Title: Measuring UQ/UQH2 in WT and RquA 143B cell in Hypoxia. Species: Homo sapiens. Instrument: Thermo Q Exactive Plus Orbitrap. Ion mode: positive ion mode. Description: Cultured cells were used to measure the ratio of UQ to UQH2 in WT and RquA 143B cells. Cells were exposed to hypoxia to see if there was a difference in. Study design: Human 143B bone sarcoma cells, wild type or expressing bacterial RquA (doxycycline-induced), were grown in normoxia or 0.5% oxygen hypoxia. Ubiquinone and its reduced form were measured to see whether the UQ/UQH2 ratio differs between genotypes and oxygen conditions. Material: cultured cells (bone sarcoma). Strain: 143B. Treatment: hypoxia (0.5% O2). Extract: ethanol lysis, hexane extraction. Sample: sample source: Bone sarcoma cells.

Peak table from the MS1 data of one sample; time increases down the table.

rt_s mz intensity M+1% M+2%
229 804.682 4.3e4 - -
229 664.537 4.1e4 - -
229 856.582 5.4e4 - -
229 888.650 5.4e4 - -
229 678.524 4.5e4 - -
230 740.555 1.0e5 - -
230 703.779 9.3e4 - -
230 678.533 5.5e4 - -
230 842.679 1.3e5 - -
230 751.566 6.8e4 - -
230 889.677 4.6e4 - -
230 737.578 4.6e4 - -
230 761.300 4.4e4 - -
230 918.696 4.1e4 - -
230 858.609 4.5e4 - -
230 857.574 3.8e4 - -
230 617.637 3.7e4 - -
231 841.716 7.3e4 - -
231 853.680 6.4e4 - -
231 676.490 3.8e4 - -
231 750.608 1.5e5 - -
231 840.669 1.0e5 - -
231 888.653 5.5e4 - -
231 732.338 5.4e4 - -
231 647.455 3.8e4 - -
231 737.573 5.6e4 - -
232 858.599 5.2e4 - -
232 841.698 6.1e4 - -
232 843.715 7.4e4 - -
232 635.483 3.8e4 - -
232 830.566 7.1e4 59 -
233 723.592 6.5e4 - -
233 804.565 5.3e4 - -
233 737.584 6.0e4 - -
233 789.507 4.6e4 - -
233 893.672 3.8e4 - -
233 678.523 4.7e4 - -
233 628.625 4.1e4 - -
233 831.564 3.9e4 - -
233 689.559 5.8e4 - -
233 869.689 4.5e4 - -
233 831.695 3.8e4 - -
233 760.469 1.6e5 - -
233 788.497 7.9e4 - -
234 858.609 4.7e4 - -
234 732.827 4.4e4 - -
234 741.548 4.4e4 - -
234 688.496 1.0e5 - -
234 724.529 4.8e4 - -
234 758.283 1.1e5 - -
234 676.499 5.1e4 - -
234 611.599 7.6e4 - -
234 626.618 6.6e4 - -
234 891.684 5.2e4 - -
234 761.479 6.8e4 - -
234 733.455 4.7e4 - -
234 604.528 4.0e4 - -
235 788.313 8.3e4 - -
235 804.679 7.5e4 - -
235 830.560 5.3e4 - -
235 758.350 1.1e5 - -
235 723.603 1.1e5 - -
235 786.368 9.4e4 - -
235 647.458 6.2e4 - -
235 678.533 5.7e4 - -
235 846.620 1.4e5 - -
235 841.700 8.7e4 - -
235 786.299 8.6e4 - -
235 732.285 8.0e4 - -
235 841.717 1.1e5 - -
235 888.658 8.6e4 - -
235 891.698 5.7e4 - -
235 805.596 5.3e4 - -
235 897.710 5.0e4 - -
235 723.593 9.4e4 - -
235 611.595 7.2e4 - -
235 889.683 6.1e4 - -
236 751.568 7.9e4 - -
236 891.678 5.8e4 - -
236 861.665 3.9e4 - -
236 733.457 4.2e4 - -
236 843.715 1.0e5 - -
236 895.693 4.6e4 - -
236 732.285 6.4e4 - -
236 759.290 5.1e4 - -
237 757.569 7.6e4 - -
237 602.605 4.2e4 - -
237 877.689 4.6e4 - -
237 704.709 4.1e4 - -
237 732.827 5.1e4 - -
237 861.651 4.6e4 - -
237 611.602 1.0e5 - -
237 849.661 1.1e5 - -
237 629.546 4.5e4 - -
237 843.725 1.2e5 - -
237 740.525 1.0e5 - -
237 689.561 5.2e4 - -
237 827.680 1.5e5 - -
237 627.625 7.3e4 - -
237 861.659 7.0e4 - -
